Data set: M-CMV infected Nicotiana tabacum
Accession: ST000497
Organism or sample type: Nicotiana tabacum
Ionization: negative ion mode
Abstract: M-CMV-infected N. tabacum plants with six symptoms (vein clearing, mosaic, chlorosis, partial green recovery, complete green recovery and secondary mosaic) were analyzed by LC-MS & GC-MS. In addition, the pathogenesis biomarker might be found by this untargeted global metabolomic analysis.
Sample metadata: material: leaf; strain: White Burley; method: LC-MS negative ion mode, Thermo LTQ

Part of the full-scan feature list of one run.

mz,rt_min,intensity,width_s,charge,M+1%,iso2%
563.1,2.68,6.3e2,3,-,-,-
358.3,2.68,6.2e2,6,-,-,-
534.9,2.68,6.0e2,3,-,-,-
315.1,2.68,5.7e2,6,-,-,-
431.2,2.69,2.3e3,2,1,25,-
357.2,2.69,1.4e3,2,-,-,-
465.2,2.69,1.0e3,3,-,-,-
407.2,2.69,8.0e2,3,-,-,-
437.2,2.69,6.5e2,4,-,-,-
619.2,2.70,1.1e3,4,1,32,-
228.3,2.70,1.0e3,25,-,-,-
488.3,2.70,9.2e2,3,1,47,-
178.2,2.70,9.2e2,6,-,-,-
434.4,2.70,5.2e2,6,-,-,-
235.1,2.71,2.8e3,2,-,-,-
271.1,2.71,2.2e3,2,-,-,-
272.2,2.71,7.2e2,4,-,-,-
368.3,2.71,6.4e2,3,-,-,-
458.4,2.71,6.4e2,2,-,-,-
459.5,2.71,5.9e2,6,-,-,-
220.4,2.71,5.7e2,8,-,-,-
475.2,2.71,5.4e2,8,-,-,-
305.1,2.72,1.7e3,2,1,32,-
345.2,2.72,1.4e3,3,1,24,-
415.1,2.72,1.4e3,3,-,-,-
324.2,2.72,5.5e2,4,-,-,-
318.4,2.73,1.5e3,3,-,-,-
321.1,2.73,5.2e2,5,-,-,-
417.3,2.73,1.2e3,3,-,-,-
236.1,2.73,9.4e2,5,-,-,-
416.3,2.73,6.9e2,5,-,-,-
316.2,2.73,6.5e2,3,-,-,-
418.4,2.73,6.4e2,4,-,-,-
243.2,2.74,2.6e3,3,-,-,-
389.2,2.74,2.2e3,3,1,31,30
236.9,2.74,1.5e3,5,1,24,-
320.1,2.74,1.2e3,3,-,-,-
535.4,2.74,8.7e2,3,-,-,-
194.1,2.74,6.4e2,6,-,-,-
615.3,2.74,5.5e2,9,-,-,-
351.2,2.75,1.3e3,3,1,26,-
471.1,2.75,1.2e3,2,-,-,-
367.3,2.75,1.1e3,7,-,-,-
350.3,2.75,7.4e2,4,-,-,-
449.2,2.77,4.3e3,3,-,-,-
501.0,2.77,2.5e3,2,1,29,-
435.3,2.77,2.3e3,2,1,24,-
291.2,2.77,9.6e2,3,-,-,-
347.2,2.77,9.3e2,3,1,39,-
436.3,2.77,7.1e2,11,-,-,-
728.5,2.77,5.6e2,4,-,-,-
564.4,2.77,5.4e2,9,-,-,-
683.1,2.78,5.2e3,2,1,36,18
224.1,2.78,1.2e3,4,-,-,-
428.3,2.78,5.0e2,11,-,-,-
494.3,2.78,1.5e3,2,1,32,-
388.3,2.78,1.2e3,3,-,-,-
387.5,2.78,1.1e3,5,-,-,-
549.2,2.78,6.5e2,8,-,-,-
510.5,2.78,5.9e2,4,1,53,-
395.1,2.79,1.9e3,3,1,28,-
441.0,2.79,9.4e2,4,-,-,-
859.2,2.80,5.8e2,3,-,-,-
293.2,2.81,2.1e3,3,1,30,-
370.2,2.81,1.0e3,3,-,-,-
696.4,2.81,9.9e2,3,-,-,-
563.3,2.81,9.4e2,6,-,-,-
515.1,2.81,6.2e2,5,-,-,-
372.5,2.81,5.3e2,3,-,-,-
697.1,2.82,4.0e3,2,1,40,16
329.1,2.82,2.0e3,3,-,-,-
203.0,2.83,3.4e3,4,-,-,-
425.1,2.83,8.8e2,5,-,-,-
537.2,2.83,6.5e2,4,1,43,-
453.3,2.84,2.0e3,4,-,-,-
390.2,2.84,6.8e2,4,-,-,-
389.2,2.84,1.5e3,3,-,-,-
401.2,2.84,1.0e3,3,-,-,-
536.4,2.84,7.6e2,4,-,-,-
507.2,2.84,6.8e2,3,-,-,-
395.2,2.85,2.2e3,2,-,-,-
247.1,2.85,1.4e3,4,-,-,-
178.2,2.85,9.4e2,4,-,-,-
303.2,2.85,7.7e2,4,-,-,-
442.2,2.85,6.9e2,4,-,-,-
263.1,2.86,1.8e3,2,-,-,-
373.2,2.86,1.6e3,3,-,-,-
273.2,2.86,9.4e2,4,-,-,-
302.9,2.86,8.9e2,5,-,-,-
326.2,2.86,7.6e2,4,-,-,-
391.2,2.86,7.2e2,5,-,-,-
473.2,2.86,6.9e2,3,-,-,-
495.2,2.86,6.6e2,8,-,-,-
454.4,2.86,6.0e2,4,-,-,-
413.1,2.87,1.5e3,4,1,39,-
295.2,2.87,1.3e3,3,-,-,-
649.2,2.87,6.7e2,3,-,-,-
228.8,2.88,1.1e3,3,-,-,-
192.2,2.88,1.0e3,9,-,-,-
836.8,2.88,9.2e2,2,-,-,-
